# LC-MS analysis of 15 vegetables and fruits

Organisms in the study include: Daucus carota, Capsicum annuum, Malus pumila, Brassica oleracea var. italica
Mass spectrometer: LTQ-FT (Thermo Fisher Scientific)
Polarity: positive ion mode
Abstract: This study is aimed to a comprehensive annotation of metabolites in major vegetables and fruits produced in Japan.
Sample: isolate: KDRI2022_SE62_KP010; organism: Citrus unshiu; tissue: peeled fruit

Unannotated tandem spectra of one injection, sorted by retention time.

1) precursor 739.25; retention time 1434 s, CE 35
strong (>30%): 322.59 416.95 454.88 606.94
medium (5-30%): 608.01 632.10 457.07 563.52 229.23 588.82 661.67 283.21 548.82 610.28 608.95

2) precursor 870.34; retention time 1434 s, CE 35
strong (>30%): 606.93 474.85 284.98 322.82 417.03 738.77 325.13 457.07 454.93
medium (5-30%): 342.89 718.22 255.04 454.32 455.87 418.73 264.96 284.31 588.89 586.68 416.35 304.89 719.46 323.82 436.83 587.51 397.52 548.98 401.08 605.99 272.85 419.68 515.26
weak (<5%): 552.90 368.04 268.96 720.35

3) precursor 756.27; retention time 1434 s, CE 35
strong (>30%): 739.01 361.03 624.38
medium (5-30%): 487.30 737.35 693.40 719.96 574.37 437.21 322.86 316.97 324.01 548.91 718.45 396.89 372.44 411.10 456.05 607.22
weak (<5%): 731.59

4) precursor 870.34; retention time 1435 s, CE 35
strong (>30%): 606.87 474.76 284.97 416.99 322.99
medium (5-30%): 325.07 588.73 739.04 456.89 454.74 418.67 342.82 548.93 255.14 718.17 265.05 363.17 852.61 436.62 811.12
weak (<5%): 586.88 453.87 322.17 396.68

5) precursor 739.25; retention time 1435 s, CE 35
strong (>30%): 644.23 410.28 723.08 697.65 249.11
medium (5-30%): 286.65 354.99 331.20 608.94 409.18 522.28 594.06 517.08 361.38 578.33

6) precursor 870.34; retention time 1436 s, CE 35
strong (>30%): 606.83 284.97 416.77 322.92 474.64 457.00
medium (5-30%): 325.12 738.60 588.87 454.77 255.05 475.27 418.86 548.82 586.68 342.75 552.46 264.73 718.32
weak (<5%): 436.68 272.88 269.04 362.92 381.04 417.79 304.95 455.65 260.32

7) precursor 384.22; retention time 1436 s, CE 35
strong (>30%): 131.94
weak (<5%): 366.25

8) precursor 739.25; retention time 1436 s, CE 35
strong (>30%): 504.83 474.79 578.35 394.28 629.07 418.84 560.88 273.11 450.09 624.62 608.11 351.21 405.17
medium (5-30%): 368.21 524.20 607.32 723.24

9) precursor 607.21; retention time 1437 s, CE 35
strong (>30%): 589.08 427.12 474.26 456.86 474.91
medium (5-30%): 284.62 419.14 325.01 213.27 502.40 545.18 518.24 343.14 389.19 445.26 304.95 385.30 419.82 492.16 285.29 411.15 499.41
weak (<5%): 588.16 478.36

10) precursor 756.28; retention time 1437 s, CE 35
strong (>30%): 616.34 606.35 587.14 550.44 503.39 721.43 682.38 672.40 530.08 607.19 598.14 437.11 417.11 646.38
medium (5-30%): 540.11 234.04 555.40 510.76 501.08 577.33 534.97 739.69 558.26 285.25 645.35

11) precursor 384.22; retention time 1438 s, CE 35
strong (>30%): 131.95
weak (<5%): 366.32

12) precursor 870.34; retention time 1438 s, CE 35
strong (>30%): 606.82 417.00 284.89 475.06 323.04 325.05 456.55
medium (5-30%): 454.87 474.26 342.85 255.03 738.51 437.06 739.18 284.23 587.35 304.93 418.97 323.77 285.90 548.79 608.10 256.16 552.97 571.28 568.61 264.69 266.03 586.38 495.11 718.34 322.37 397.18 552.08
weak (<5%): 400.75 588.81

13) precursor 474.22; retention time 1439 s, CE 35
strong (>30%): 311.76 294.18 325.02
medium (5-30%): 456.35 312.40 163.06 293.52 243.03 258.57 427.93 324.15 288.97 457.25 144.95 344.31 400.43 411.32 412.53 246.79 359.44 292.16 355.58 252.92
weak (<5%): 438.96 337.04 181.10 194.98 157.12 414.56 306.81 415.17 270.20 455.05

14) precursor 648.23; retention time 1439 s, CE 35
strong (>30%): 486.01 336.90
medium (5-30%): 319.06 192.91 463.03 480.97 294.16 445.13 300.97 468.18
weak (<5%): 272.97 630.21 498.83 254.94

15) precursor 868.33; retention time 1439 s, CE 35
strong (>30%): 322.85 454.68
medium (5-30%): 264.96 586.77 850.26 718.34 418.84 532.96 360.81 735.83 397.18 255.01 400.89 396.52 368.94 286.96 585.93 436.85 550.89 343.01 699.72 304.87 682.93 456.99 272.92
weak (<5%): 868.09 283.15 269.00 454.01 528.13 529.10 296.94 721.18 378.68

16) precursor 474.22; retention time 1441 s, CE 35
strong (>30%): 311.62 456.12 325.09 294.09 293.41
medium (5-30%): 465.49 288.89 312.33 345.37 431.61 182.08 342.16 306.76 343.09 162.90 258.85 288.19 339.26 229.18 350.41 319.12 324.16 326.32 390.36 264.11 417.74 133.94 372.40 392.02 359.21 346.09 412.34 255.04 348.31 144.91 276.66

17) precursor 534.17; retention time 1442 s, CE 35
strong (>30%): 337.00
medium (5-30%): 498.98 481.11 318.85 192.87 372.03 463.17 354.89 335.70
weak (<5%): 445.07 174.95 427.07 498.23

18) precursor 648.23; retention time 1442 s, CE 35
strong (>30%): 486.01 336.89 487.01
medium (5-30%): 318.91 338.05 192.87 463.10 320.00 294.18 468.30 481.98 445.06 301.08 446.06 481.01
weak (<5%): 567.56 193.94

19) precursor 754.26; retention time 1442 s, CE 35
strong (>30%): 735.58 718.66 586.99 701.12 455.13 737.46 323.03 361.08
medium (5-30%): 597.46 414.37 544.43 719.43 269.19 607.56 736.64 664.84 528.07 734.33

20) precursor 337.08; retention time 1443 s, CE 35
strong (>30%): 319.01
medium (5-30%): 290.97 126.89 300.92 318.28 273.03 146.93 207.00 192.98 174.94
weak (<5%): 144.96 327.98 128.90 108.89 276.54 309.21 211.00

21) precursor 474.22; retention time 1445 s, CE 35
strong (>30%): 311.80 293.84 324.42 289.03
medium (5-30%): 457.37 325.10 162.81 456.24 307.06 246.47 351.51 430.40 285.48 181.03 258.77 440.33 185.21 343.44 199.05
weak (<5%): 234.27 438.59 198.22 368.45 328.29 238.24 336.53 419.36 382.41 391.32 341.15 259.99 432.46 412.32

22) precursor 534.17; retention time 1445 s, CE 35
strong (>30%): 337.00
medium (5-30%): 499.00 480.91 319.03 192.97 354.70 463.01 372.03 445.07 336.24 174.87 516.40
weak (<5%): 498.28 300.92

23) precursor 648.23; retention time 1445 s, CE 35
strong (>30%): 486.06 336.95 487.07
medium (5-30%): 338.05 318.90 192.95 481.04 482.04 498.93 320.03 427.22 301.05
weak (<5%): 446.07 468.18 444.86 193.88 427.98 462.40 463.22 272.81 293.99 234.92

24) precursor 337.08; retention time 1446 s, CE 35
strong (>30%): 319.15 126.86
medium (5-30%): 318.42 290.94 300.99 146.93 192.87 273.05 207.08 128.97 174.95 144.91 327.59 247.08
weak (<5%): 309.24 174.05 308.28 201.04 328.19

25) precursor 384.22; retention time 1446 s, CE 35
strong (>30%): 131.97 133.04 367.20
medium (5-30%): 298.21 174.97 368.25 349.16 294.85 325.21
weak (<5%): 333.08 319.02 376.21 277.10 340.24 264.85 304.45 252.86 270.93

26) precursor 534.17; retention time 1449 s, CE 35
strong (>30%): 337.00
medium (5-30%): 498.88 192.92 481.00 318.99 462.73 372.12 515.89 174.92
weak (<5%): 445.15 354.85

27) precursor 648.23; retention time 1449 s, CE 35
strong (>30%): 487.03 337.00 486.09 338.09
medium (5-30%): 463.89 319.03 192.95 482.15 481.04 320.24 445.22 272.91 468.60 300.96 256.15 396.86 631.20
weak (<5%): 512.34 290.96 235.17 292.19 428.31 294.23

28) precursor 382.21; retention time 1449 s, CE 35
strong (>30%): 131.99
medium (5-30%): 364.24 365.15 372.83 220.02 250.26 156.11 337.35 262.01 200.07
weak (<5%): 235.00 252.66 202.02 130.09 242.13 298.61 346.25 216.06 308.67

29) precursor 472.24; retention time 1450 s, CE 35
strong (>30%): 454.38 415.34
medium (5-30%): 386.46 368.48 464.49 339.36 367.07 357.41 462.73 372.96 212.09 371.33 179.11 308.10 428.49 351.33 315.37 228.31 326.24 156.99 229.23 426.33 244.14 369.30 296.23 348.45 410.20 268.06 411.06 275.21 266.28 147.09 189.20 246.30 356.21
weak (<5%): 399.07

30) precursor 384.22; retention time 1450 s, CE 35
strong (>30%): 131.91 133.02 367.12
medium (5-30%): 368.14 175.09 349.04 277.06 295.12 325.15 318.93 376.55 298.36 355.89
weak (<5%): 309.80 340.05 280.11 330.37 254.05 253.18 339.24

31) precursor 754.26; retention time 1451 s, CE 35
strong (>30%): 699.89 718.86 454.42 682.95 604.59 737.10 473.32 717.48 323.04 622.54 625.27 436.45 621.56
medium (5-30%): 492.78 630.45 397.04 305.34 291.49 533.06 592.12 272.84 265.02 254.87

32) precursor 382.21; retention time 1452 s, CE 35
strong (>30%): 131.99
medium (5-30%): 364.12
weak (<5%): 365.21 253.79 372.85 335.97 375.64 308.33

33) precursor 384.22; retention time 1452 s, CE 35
strong (>30%): 131.93 132.98 367.10
medium (5-30%): 175.12 295.04 349.12 368.14 324.99 376.49 276.93
weak (<5%): 313.28 319.08 298.24 206.18 211.17

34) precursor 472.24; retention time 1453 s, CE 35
strong (>30%): 454.67 426.12
medium (5-30%): 463.38 410.30 368.04 357.36 418.15 365.79 311.32 333.21 429.42 436.26 297.11 455.41 341.27 339.45 292.34 367.33 244.07 356.18 411.98 298.38 342.84 340.14 227.03 308.21 209.11 411.30 343.50 291.02
weak (<5%): 440.07 353.34 253.32 323.11 310.34 151.97

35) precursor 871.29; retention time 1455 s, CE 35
strong (>30%): 456.12 852.10 456.83 324.94 324.07 437.53 416.79 454.72 419.05 571.36 264.97 474.69 255.90 607.02
medium (5-30%): 549.03 648.55 586.33 322.75 582.71 588.26 516.75 268.95 587.34 401.10 399.10 403.01 274.20 719.29 420.24 452.36 702.41 695.19 721.31 361.85 436.62 377.06

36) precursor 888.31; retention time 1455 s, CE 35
strong (>30%): 870.39 821.70 274.48 790.16 622.24
medium (5-30%): 584.40 485.99 426.39

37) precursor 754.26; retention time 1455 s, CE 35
strong (>30%): 586.96 718.66 735.64 660.92
medium (5-30%): 717.29 568.90 665.89 623.38 700.98 511.35 322.99 660.04 590.23 361.86 736.45 409.32 737.19 636.12 666.82 628.67 559.92 353.07 550.77 254.70 534.46 264.81
weak (<5%): 411.44 454.48 268.38 586.10 544.13

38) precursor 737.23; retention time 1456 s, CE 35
strong (>30%): 486.87 703.26 372.00 702.46 645.54 417.16 558.22 589.10 511.87 425.61 265.05
medium (5-30%): 468.69 604.93 457.15 334.90 285.83 614.35

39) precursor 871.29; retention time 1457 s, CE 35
strong (>30%): 588.93 322.84 403.21 852.21 323.80 739.36 255.14 437.14 840.81 285.11 567.02 325.04
medium (5-30%): 702.40 587.65 420.14 257.19 455.73 484.19 420.88 534.46 721.21 264.83 397.02 454.85 453.86

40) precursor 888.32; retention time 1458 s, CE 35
strong (>30%): 870.54 822.72 665.81 312.96
